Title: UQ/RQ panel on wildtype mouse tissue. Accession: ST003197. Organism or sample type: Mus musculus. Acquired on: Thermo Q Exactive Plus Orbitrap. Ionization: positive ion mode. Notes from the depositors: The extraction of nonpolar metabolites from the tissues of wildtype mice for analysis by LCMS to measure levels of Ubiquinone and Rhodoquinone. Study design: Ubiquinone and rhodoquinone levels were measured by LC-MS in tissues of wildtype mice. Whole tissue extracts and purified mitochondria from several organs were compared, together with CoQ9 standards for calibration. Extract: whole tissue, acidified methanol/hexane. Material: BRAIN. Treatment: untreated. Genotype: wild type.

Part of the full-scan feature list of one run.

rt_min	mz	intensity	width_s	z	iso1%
0.87	793.677	3.6e4	1	-	-
0.87	800.021	2.9e4	6	-	-
0.88	856.589	8.8e4	2	-	-
0.88	803.578	4.8e4	1	-	-
0.88	866.466	2.7e4	1	-	-
0.88	701.531	2.5e4	7	-	-
0.89	688.566	2.5e4	2	-	-
0.89	741.531	4.4e4	1	-	-
0.89	877.505	4.1e4	17	-	-
0.89	769.843	4.0e4	26	-	-
0.89	742.537	3.5e4	1	-	-
0.89	824.595	2.4e4	2	-	-
0.90	906.588	4.9e4	2	-	-
0.90	892.494	3.5e4	2	-	-
0.90	777.678	5.3e4	22	-	-
0.91	764.517	8.2e4	7	-	-
0.91	803.580	5.0e4	1	-	-
0.91	821.528	4.2e4	2	-	-
0.91	777.856	4.1e4	5	-	-
0.91	862.521	3.6e4	8	-	-
0.91	869.473	3.0e4	1	-	-
0.91	893.493	2.7e4	2	-	-
0.91	777.022	2.5e4	1	-	-
0.91	846.488	3.1e4	3	-	-
0.91	845.531	2.8e4	1	-	-
0.91	850.497	3.2e4	2	-	-
0.91	875.490	2.7e4	2	-	-
0.91	819.575	3.6e4	6	-	-
0.92	708.491	7.4e4	2	1	47
0.92	889.578	5.4e4	10	-	-
0.92	882.512	5.3e4	4	-	-
0.92	878.549	3.5e4	4	-	-
0.92	737.585	4.7e4	1	-	-
0.92	788.036	2.9e4	2	-	-
0.92	765.523	5.7e4	2	-	-
0.92	910.549	5.4e4	10	-	-
0.92	803.569	5.0e4	1	-	-
0.92	792.794	4.3e4	2	-	-
0.92	829.534	3.0e4	1	-	-
0.92	929.769	2.6e4	4	-	-
0.93	883.520	3.5e4	5	-	-
0.93	761.805	2.7e4	2	-	-
0.93	874.479	3.9e4	1	-	-
0.93	845.519	3.0e4	1	-	-
0.93	831.578	6.0e4	2	-	-
0.93	708.501	5.1e4	1	-	-
0.94	857.569	4.6e4	2	-	-
0.94	665.463	4.6e4	2	-	-
0.94	844.531	4.5e4	2	-	-
0.94	737.577	3.5e4	4	-	-
0.94	864.529	2.5e4	2	-	-
0.94	862.528	2.8e4	2	-	-
0.94	868.475	5.9e4	18	-	-
0.94	893.494	2.5e4	2	-	-
0.95	764.531	8.2e4	2	-	-
0.95	760.808	6.2e4	1	-	-
0.95	925.505	3.2e4	17	-	-
0.95	803.563	5.2e4	1	-	-
0.95	906.588	4.3e4	3	-	-
0.95	876.507	5.8e4	6	-	-
0.95	908.527	2.5e4	1	-	-
0.95	866.469	3.6e4	4	-	-
0.96	796.034	3.7e4	18	-	-
0.96	784.036	2.5e4	1	-	-
0.96	708.507	3.1e4	4	-	-
0.96	820.580	5.8e4	1	-	-
0.96	615.573	2.5e4	3	-	-
0.97	817.546	3.1e4	5	-	-
0.97	760.697	8.0e4	22	-	-
0.97	792.664	7.9e4	2	-	-
0.97	792.794	3.9e4	6	-	-
0.97	793.678	3.4e4	1	-	-
0.97	875.491	2.7e4	2	-	-
0.97	776.853	8.1e4	41	-	-
0.97	831.555	6.1e4	2	-	-
0.97	850.497	3.3e4	1	-	-
0.97	906.586	4.5e4	1	-	-
0.97	846.482	4.5e4	3	-	-
0.97	800.021	3.4e4	5	-	-
0.97	906.617	5.8e4	1	-	-
0.97	910.545	4.6e4	2	-	-
0.97	908.515	3.5e4	5	-	-
0.98	739.546	3.3e4	16	-	-
0.98	844.515	5.1e4	5	-	-
0.98	862.527	3.3e4	1	-	-
0.99	601.516	2.6e4	5	-	-
0.99	765.530	5.1e4	14	-	-
0.99	773.591	5.0e4	1	-	-
0.99	850.500	2.9e4	2	-	-
0.99	844.531	4.8e4	2	1	63
0.99	821.534	2.6e4	1	-	-
0.99	789.546	7.7e4	3	-	-
0.99	831.578	6.4e4	1	-	-
0.99	841.564	5.5e4	4	-	-
1.00	819.577	4.0e4	5	-	-
1.00	788.029	3.0e4	5	-	-
1.00	846.486	2.8e4	1	-	-
1.00	929.770	2.5e4	7	-	-
1.00	752.663	3.4e4	7	-	-
1.00	861.495	3.9e4	1	-	-
1.00	875.484	2.8e4	2	-	-
1.01	764.516	7.7e4	1	-	-
1.01	773.577	4.7e4	6	-	-
1.01	801.545	5.0e4	5	-	-
1.01	861.515	4.8e4	2	-	-
1.01	918.536	2.7e4	7	-	-
1.02	792.663	7.1e4	2	-	-
1.02	688.524	3.8e4	5	-	-
1.02	793.677	3.2e4	2	-	-
1.02	846.486	3.3e4	4	-	-
1.02	822.486	2.6e4	1	-	-
1.02	792.037	3.0e4	5	-	-
1.02	739.548	3.4e4	11	-	-
1.02	776.261	5.7e4	1	-	-
1.02	862.522	3.7e4	7	-	-
1.02	768.320	3.5e4	1	-	-
1.03	828.547	5.7e4	7	-	-
1.03	910.541	4.3e4	12	-	-
1.03	777.855	4.0e4	16	-	-
1.03	866.464	3.3e4	11	-	-
1.03	829.536	3.2e4	4	-	-
1.03	768.261	4.9e4	3	-	-
1.03	714.542	4.1e4	9	-	-
1.03	869.476	3.4e4	9	-	-
1.03	821.538	3.0e4	1	-	-
1.03	644.496	2.7e4	6	-	-
1.04	803.581	5.4e4	1	-	-
1.04	623.502	2.4e4	3	-	-
1.04	861.511	4.7e4	7	-	-
1.04	857.568	5.8e4	4	-	-
1.04	764.530	8.3e4	5	-	-
1.05	819.578	3.2e4	2	-	-
1.05	850.496	3.0e4	2	-	-
1.05	708.506	2.8e4	11	-	-
1.05	792.667	7.0e4	2	-	-
1.05	902.563	3.7e4	16	-	-
1.06	883.509	2.8e4	2	-	-
1.06	889.578	5.4e4	11	-	-
1.06	875.489	2.6e4	3	-	-
1.06	761.809	3.0e4	3	-	-
1.06	845.516	3.1e4	1	-	-
1.07	793.679	3.4e4	2	-	-
1.07	878.517	2.8e4	2	-	-
1.07	876.499	6.1e4	3	-	-
1.07	716.546	4.1e4	20	-	-
1.07	889.566	4.6e4	2	-	-
1.07	741.526	4.9e4	18	-	-
1.07	784.037	2.7e4	2	-	-
1.08	792.792	3.5e4	4	-	-
1.08	874.487	4.5e4	24	-	-
1.08	803.573	6.4e4	10	-	-
1.08	760.214	2.6e4	1	-	-
1.09	882.512	4.8e4	3	-	-
1.09	819.576	4.1e4	5	-	-
1.09	600.484	2.4e4	1	-	-
1.09	634.450	2.9e4	13	-	-
1.09	764.516	7.8e4	3	-	-
1.09	760.807	7.1e4	1	1	38
1.09	857.596	6.2e4	5	-	-
1.09	906.619	5.4e4	1	-	-
1.09	829.534	3.5e4	6	-	-
1.10	788.033	3.6e4	11	-	-
1.10	761.874	3.5e4	6	-	-
1.10	855.560	3.2e4	10	-	-
1.10	868.477	4.7e4	1	-	-
1.10	908.516	3.2e4	2	-	-
1.10	828.539	5.2e4	1	1	57
1.10	910.555	4.4e4	5	-	-
1.10	846.484	3.0e4	6	-	-
1.11	822.484	2.8e4	2	-	-
1.11	868.474	4.5e4	7	-	-
1.12	850.485	3.8e4	2	-	-
1.12	760.807	6.9e4	1	-	-
1.12	820.530	5.3e4	2	-	-
1.12	630.547	3.1e4	15	-	-
1.12	890.456	3.0e4	4	-	-
1.12	902.562	3.8e4	1	-	-
1.12	883.521	3.2e4	4	-	-
1.13	853.503	3.2e4	3	-	-
1.13	773.587	4.5e4	2	-	-
1.13	793.678	3.1e4	7	-	-
1.14	857.595	6.5e4	2	-	-
1.14	906.616	4.9e4	1	-	-
1.14	768.261	5.2e4	2	-	-
1.14	831.574	4.8e4	1	-	-
1.15	880.510	5.0e4	1	-	-
1.15	880.503	6.3e4	12	-	-
1.15	876.499	4.7e4	2	-	-
1.15	792.855	4.1e4	1	-	-
1.15	857.572	6.1e4	3	-	-
1.15	752.664	3.5e4	7	-	-
1.15	821.534	3.3e4	3	-	-
1.15	906.614	5.2e4	2	-	-
1.15	864.524	2.5e4	1	-	-
1.15	877.524	2.8e4	1	-	-
1.15	804.030	2.8e4	7	-	-
1.16	892.490	3.9e4	5	1	58
1.16	845.525	2.9e4	2	-	-
1.16	761.874	3.6e4	4	-	-
1.17	688.521	2.5e4	2	-	-
